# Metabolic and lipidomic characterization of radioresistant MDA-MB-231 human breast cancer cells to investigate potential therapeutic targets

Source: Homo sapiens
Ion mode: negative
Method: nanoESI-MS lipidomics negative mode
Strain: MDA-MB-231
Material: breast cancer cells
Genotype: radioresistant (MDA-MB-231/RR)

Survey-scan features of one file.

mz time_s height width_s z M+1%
404.3 90 8.6e1 1 - -
584.1 90 6.7e1 1 - -
585.7 90 6.4e1 0 1 0
403.4 90 3.2e2 1 - -
478.5 90 9.0e1 1 - -
587.3 90 7.8e1 1 1 0
469.5 90 6.3e1 1 1 0
424.6 90 8.7e1 1 1 0
447.5 90 8.3e1 1 1 0
476.8 90 7.2e1 1 - -
403.7 90 1.9e2 2 - -
406.9 90 1.1e2 1 1 0
536.4 90 7.4e1 0 - -
566.6 90 6.6e1 1 1 0
537.9 90 1.0e2 1 1 50
427.1 91 1.0e2 1 - -
450.7 91 9.9e1 1 - -
536.8 91 8.5e1 1 - -
539.5 91 7.5e1 0 - -
403.1 91 1.3e2 4 - -
537.2 91 6.4e1 1 1 0
405.9 91 1.1e2 1 - -
473.2 91 1.1e2 1 - -
563.4 91 8.4e1 1 - -
464.9 91 6.5e1 1 - -
536.1 91 1.4e2 1 - -
565.3 91 1.0e2 1 - -
465.3 91 9.6e1 1 - -
409.0 91 7.1e1 1 - -
567.2 91 6.4e1 1 - -
556.9 91 6.2e1 1 - -
483.2 91 1.4e2 1 - -
426.9 91 1.2e2 1 1 40
430.7 91 1.1e2 1 1 42
434.8 91 1.1e2 1 - -
484.3 91 1.1e2 1 - -
514.9 91 1.0e2 1 - -
539.9 91 9.9e1 1 - -
461.6 91 9.6e1 1 - -
465.8 91 9.3e1 1 - -
